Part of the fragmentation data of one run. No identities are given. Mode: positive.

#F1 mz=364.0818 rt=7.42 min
peak 166.9816 1229
peak 183.0790 1123
peak 197.0991 1239
peak 199.0440 1072
peak 216.0994 1109
peak 218.1891 997
peak 231.0787 2133
peak 231.1187 1177
peak 236.1997 3052
peak 247.1119 928
peak 260.0201 5269
peak 261.0258 1017
peak 280.1686 6997
peak 281.1729 3359
peak 283.2638 1317
peak 286.0347 10000
peak 362.2487 1334
peak 364.0797 7856

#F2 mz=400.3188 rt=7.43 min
peak 173.1363 1361
peak 202.1719 1549
peak 203.1046 1182
peak 217.1588 1298
peak 219.1197 1692
peak 253.1898 1298
peak 257.2267 4082
peak 258.2338 1361
peak 259.2374 1835
peak 265.1548 1566
peak 273.2206 1754
peak 275.2442 2937
peak 318.2412 1576
peak 320.2583 2032
peak 397.3638 1656
peak 398.3004 1952
peak 398.3742 4072
peak 400.3170 10000

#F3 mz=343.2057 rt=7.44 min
peak 181.1028 610
peak 187.1117 1420
peak 192.0983 343
peak 193.0966 336
peak 195.1153 1216
peak 205.1033 457
peak 208.0874 915
peak 209.0959 603
peak 222.1014 374
peak 223.1125 823
peak 229.1019 715
peak 231.1140 360
peak 235.1100 661
peak 237.1634 342
peak 250.1325 333
peak 265.1583 10000
peak 266.1603 1201
peak 341.2667 1953

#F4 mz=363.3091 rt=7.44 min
peak 195.1046 1145
peak 205.1006 1431
peak 215.0836 1749
peak 218.1884 1783
peak 229.1002 2725
peak 230.1091 1453
peak 231.0803 2427
peak 232.0835 1487
peak 236.1986 10000
peak 237.2048 2034
peak 244.1151 1316
peak 246.1028 1208
peak 260.0225 997
peak 280.1678 5562
peak 281.1765 1151
peak 283.2661 1145
peak 286.0361 1732
peak 347.1422 1066

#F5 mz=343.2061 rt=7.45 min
peak 181.0907 874
peak 187.1102 2622
peak 189.0738 1061
peak 191.1456 3269
peak 192.0922 974
peak 203.0909 1401
peak 209.0977 1627
peak 209.1303 1000
peak 223.1146 820
peak 229.0996 1515
peak 236.1189 894
peak 261.0089 887
peak 262.1234 7485
peak 263.1240 1375
peak 265.1588 10000
peak 266.1611 4998
peak 323.1947 1648
peak 341.2664 2556

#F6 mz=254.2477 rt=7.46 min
peak 163.0583 1337
peak 167.9886 1017
peak 171.0770 1295
peak 171.1156 5195
peak 180.0919 947
peak 181.0947 1212
peak 187.1085 1017
peak 191.0845 1044
peak 194.0916 1156
peak 197.1303 10000
peak 199.1476 3748
peak 199.9635 4692
peak 200.2033 3079
peak 209.1295 1226
peak 211.1482 5391
peak 224.1525 1100
peak 240.1819 864
peak 254.2484 3650

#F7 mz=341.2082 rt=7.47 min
peak 175.1152 2638
peak 187.0949 2344
peak 191.1761 1672
peak 195.1198 2981
peak 197.0895 1896
peak 209.1199 1776
peak 222.0847 1672
peak 258.1854 6018
peak 262.1215 10000
peak 265.1601 2085
peak 269.1259 1776
peak 280.2685 1758
peak 281.1910 1845
peak 283.1552 2689
peak 294.2668 1689
peak 325.2190 6551
peak 326.2219 2431
peak 341.2122 3309

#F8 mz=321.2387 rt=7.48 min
peak 167.9928 3718
peak 177.1286 3267
peak 182.1543 2362
peak 185.1345 2437
peak 199.1496 2387
peak 203.0917 3869
peak 203.1793 3517
peak 212.1521 4146
peak 231.1178 2413
peak 255.2108 10000
peak 256.2136 6255
peak 259.2562 2587
peak 271.2450 2813
peak 273.2591 3366
peak 287.2275 2512
peak 288.2007 2488
peak 290.1911 2864
peak 319.2024 2437

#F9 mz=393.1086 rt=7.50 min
peak 197.0648 2359
peak 199.1397 2078
peak 223.0451 1615
peak 223.1078 1770
peak 227.1263 2078
peak 244.1174 2641
peak 245.1214 1686
peak 274.0322 2289
peak 278.0468 2359
peak 284.0179 6054
peak 310.2487 1601
peak 311.0326 10000
peak 324.1852 1658
peak 373.1557 1910
peak 390.3064 2374
peak 391.2220 2135
peak 391.3169 3104
peak 393.1060 2150

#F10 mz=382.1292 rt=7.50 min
peak 187.1435 1939
peak 210.1821 2136
peak 217.0976 3412
peak 219.1233 2111
peak 229.1006 3338
peak 231.0787 2173
peak 231.1109 2688
peak 232.0237 3524
peak 233.1471 2860
peak 245.0933 2062
peak 256.1648 1805
peak 315.0982 2075
peak 338.2473 1902
peak 345.1259 2062
peak 362.3392 4664
peak 364.1197 10000
peak 380.2933 3019
peak 380.3288 6529

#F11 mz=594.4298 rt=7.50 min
peak 193.0991 364
peak 245.0951 352
peak 252.2360 1934
peak 253.2380 466
peak 265.1580 4478
peak 266.1633 974
peak 283.2649 979
peak 343.2067 10000
peak 344.2074 2269
peak 345.2130 272
peak 348.2667 482
peak 357.2395 307
peak 362.2888 485
peak 433.2072 256
peak 473.2825 288
peak 533.3159 499
peak 592.4038 390
peak 594.4292 1422

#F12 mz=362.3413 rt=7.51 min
peak 195.1014 10000
peak 203.0883 3748
peak 215.0856 8398
peak 216.0920 4399
peak 228.0972 3811
peak 229.1004 8569
peak 230.1043 3643
peak 231.0811 3179
peak 231.1148 8550
peak 232.0929 5156
peak 233.1897 3494
peak 245.0936 6104
peak 247.1127 8550
peak 280.1672 4421
peak 283.2628 7285
peak 297.2579 3264
peak 360.2406 3115
peak 362.3378 6084

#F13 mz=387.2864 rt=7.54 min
peak 211.1129 3262
peak 249.1151 2126
peak 258.2240 1910
peak 259.2428 2378
peak 271.1255 2054
peak 308.1062 2054
peak 317.1450 2054
peak 317.2372 2036
peak 324.3212 2144
peak 346.2234 2900
peak 359.1844 5713
peak 368.1325 2271
peak 369.2225 3118
peak 377.1975 2720
peak 384.3710 4163
peak 385.2827 2937
peak 385.3666 5137
peak 387.2859 10000

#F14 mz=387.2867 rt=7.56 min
peak 181.1060 4027
peak 231.1200 2801
peak 258.1263 2751
peak 303.1640 3276
peak 326.2119 3101
peak 348.2658 2975
peak 359.1889 5928
peak 360.1879 2700
peak 369.1547 2500
peak 369.2727 5802
peak 380.2944 2600
peak 384.3644 2726
peak 385.0970 3677
peak 385.2419 3101
peak 385.2923 3025
peak 385.3362 2751
peak 385.3672 9800
peak 387.2870 10000

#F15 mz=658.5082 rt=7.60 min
peak 177.1123 3782
peak 221.1381 2230
peak 257.2278 4763
peak 265.1689 1730
peak 283.1739 2164
peak 325.2105 3196
peak 327.1968 1409
peak 348.2891 1399
peak 355.1586 1512
peak 355.2155 2627
peak 357.1512 10000
peak 357.2320 1550
peak 359.1844 2316
peak 375.1617 8950
peak 376.1678 2676
peak 459.2769 5513
peak 609.4384 1399
peak 656.3621 1522

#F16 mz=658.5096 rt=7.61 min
peak 177.1122 822
peak 257.2260 1687
peak 315.1615 1079
peak 321.2491 784
peak 325.2146 1289
peak 355.2164 1182
peak 357.1499 7329
peak 357.2227 1259
peak 359.1964 1195
peak 360.1924 886
peak 373.1681 912
peak 375.1606 10000
peak 376.1627 2201
peak 377.1582 1062
peak 415.2556 728
peak 459.2849 1126
peak 655.3950 861
peak 656.4213 745

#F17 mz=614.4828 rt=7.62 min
peak 177.1131 3406
peak 195.1223 2412
peak 221.1344 5342
peak 239.1458 4631
peak 245.0959 1615
peak 267.2078 1664
peak 285.2284 4075
peak 313.2122 7627
peak 314.2156 2218
peak 315.1865 1790
peak 315.2256 3979
peak 320.2552 2218
peak 325.2126 6450
peak 327.2031 2140
peak 371.2234 3064
peak 372.2343 1654
peak 373.3120 2179
peak 415.2557 10000

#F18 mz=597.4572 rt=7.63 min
peak 209.1001 3899
peak 221.0642 3132
peak 229.0941 3030
peak 231.1146 4990
peak 313.2213 2646
peak 314.2149 2930
peak 321.2333 2666
peak 325.2150 10000
peak 343.2038 5210
peak 348.2714 5679
peak 349.2690 3879
peak 396.2476 2585
peak 415.2724 2424
peak 431.2153 8506
peak 517.3391 8242
peak 594.3365 3132
peak 595.3453 2605
peak 595.4215 3596

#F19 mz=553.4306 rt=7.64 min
peak 177.1189 1276
peak 197.0998 2544
peak 244.1257 1084
peak 253.2099 1209
peak 265.1569 926
peak 301.1663 842
peak 343.2002 951
peak 371.2243 1176
peak 417.2923 1268
peak 447.2907 909
peak 461.2359 876
peak 473.2122 1460
peak 493.3495 1009
peak 520.2872 917
peak 535.2231 867
peak 550.4064 1017
peak 551.3815 934
peak 553.4353 10000

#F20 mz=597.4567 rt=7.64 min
peak 181.1012 1656
peak 205.1005 1111
peak 217.1047 2386
peak 232.1200 1317
peak 235.1288 1389
peak 237.1211 1163
peak 277.0845 1173
peak 285.1763 1338
peak 325.2127 2006
peak 343.2104 2233
peak 350.1393 1790
peak 431.2178 10000
peak 432.2286 1255
peak 517.3354 2500
peak 536.3730 1173
peak 580.3087 1296
peak 595.3783 2612
peak 595.4560 2078

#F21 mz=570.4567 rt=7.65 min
peak 177.1128 4658
peak 178.1152 1937
peak 195.1222 5063
peak 196.1296 2463
peak 231.1163 3831
peak 239.1470 3135
peak 283.1790 3594
peak 290.1345 1948
peak 325.2076 3640
peak 327.2097 4702
peak 334.2495 8433
peak 366.3394 1982
peak 371.2269 10000
peak 372.2328 4692
peak 492.2589 3157
peak 508.3710 1870
peak 568.4031 2554
peak 568.4714 2083

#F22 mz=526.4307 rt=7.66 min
peak 177.1135 7944
peak 215.0884 2793
peak 217.0962 3596
peak 221.1370 3311
peak 230.0629 2374
peak 230.1027 2793
peak 233.0921 2693
peak 239.1434 5854
peak 246.1002 2257
peak 248.0749 2174
peak 261.0888 3162
peak 283.1794 6821
peak 327.2019 10000
peak 341.1320 2391
peak 357.1896 2090
peak 377.1428 2659
peak 434.1662 2610
peak 524.3731 2241

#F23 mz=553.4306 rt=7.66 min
peak 175.1496 1152
peak 216.1333 1522
peak 217.1089 1370
peak 221.1666 1196
peak 225.0968 1533
peak 244.1730 1141
peak 245.0930 2207
peak 265.0470 1152
peak 325.2092 1750
peak 343.2066 1771
peak 371.2240 1337
peak 377.1880 1500
peak 468.2676 1152
peak 469.2764 1880
peak 505.2716 1239
peak 551.3138 2642
peak 551.3600 2424
peak 553.4307 10000

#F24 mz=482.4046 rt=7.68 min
peak 177.1127 4248
peak 195.1214 4438
peak 231.1159 2124
peak 236.1253 2477
peak 239.1474 3655
peak 244.1115 2883
peak 257.1200 2571
peak 283.1727 10000
peak 284.1756 1746
peak 296.1993 2490
peak 348.1788 3152
peak 350.1473 2152
peak 380.0844 1908
peak 421.3292 1935
peak 464.2304 7715
peak 479.2558 3315
peak 480.2632 3411
peak 480.3569 2152

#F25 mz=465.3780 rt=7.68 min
peak 167.9916 10000
peak 168.9998 4526
peak 169.9903 5620
peak 194.0823 2058
peak 203.0911 2029
peak 216.0896 3110
peak 217.1003 2102
peak 229.1033 3254
peak 231.1158 4453
peak 233.1303 2554
peak 239.1475 3840
peak 261.2184 2496
peak 283.1739 8599
peak 284.1727 2583
peak 326.3068 2365
peak 351.1207 2058
peak 358.2280 3386
peak 463.3841 2219

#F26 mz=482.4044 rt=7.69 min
peak 229.1019 7314
peak 231.1163 6870
peak 232.1119 3259
peak 236.1268 3147
peak 239.1467 4871
peak 240.1482 3870
peak 243.1095 2722
peak 244.1136 10000
peak 245.1140 3167
peak 246.1222 2834
peak 283.1754 7666
peak 284.1758 2795
peak 335.1036 2759
peak 399.3045 2629
peak 464.2393 5869
peak 465.2347 2666
peak 479.2574 5869
peak 480.2343 9111

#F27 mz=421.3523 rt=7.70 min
peak 189.0771 2587
peak 190.0469 1940
peak 193.1346 1676
peak 195.1232 4205
peak 216.0884 1573
peak 239.1485 10000
peak 240.1608 2822
peak 273.2593 1882
peak 281.1086 1661
peak 303.0981 2338
peak 320.2612 1690
peak 323.1029 4147
peak 340.2869 2955
peak 342.3121 1587
peak 361.2271 2500
peak 373.2736 1573
peak 387.2430 1573
peak 419.3544 2749

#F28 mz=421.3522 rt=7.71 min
peak 183.1183 2638
peak 195.1261 7600
peak 198.1022 3002
peak 211.1467 4333
peak 236.1114 2567
peak 238.1745 2493
peak 239.1495 10000
peak 252.0460 3340
peak 285.1200 3051
peak 300.2365 2711
peak 303.3079 2638
peak 320.2626 3122
peak 338.2159 5400
peak 339.2911 2904
peak 369.0797 2542
peak 405.1609 3098
peak 418.3451 8062
peak 419.3471 3196

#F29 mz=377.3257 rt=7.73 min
peak 185.0625 2091
peak 195.1205 4006
peak 202.0707 2062
peak 215.0821 1813
peak 216.0909 2412
peak 217.0967 2032
peak 218.1049 2003
peak 231.1138 1871
peak 245.0995 1871
peak 248.1082 7031
peak 249.1038 3086
peak 250.2158 2603
peak 262.1203 4182
peak 263.1231 2808
peak 272.1343 1871
peak 294.1846 10000
peak 295.1930 2720
peak 362.3348 3523

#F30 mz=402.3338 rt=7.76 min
peak 167.9917 541
peak 183.1224 400
peak 191.1039 365
peak 218.0981 329
peak 219.0814 303
peak 219.1154 359
peak 249.1063 409
peak 257.2239 1461
peak 275.2357 400
peak 285.2124 385
peak 303.2279 1200
peak 320.2565 312
peak 382.3219 382
peak 399.3054 335
peak 399.3794 529
peak 400.3143 2715
peak 400.3900 576
peak 402.3333 10000

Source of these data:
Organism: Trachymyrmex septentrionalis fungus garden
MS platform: maXis
Extract: dichloromethane/methanol
Material: fungus garden
Method: C18 reversed phase, ESI, maXis Q-TOF
Title: NSF T septentrionalis Fungus Gardens Extracts 01
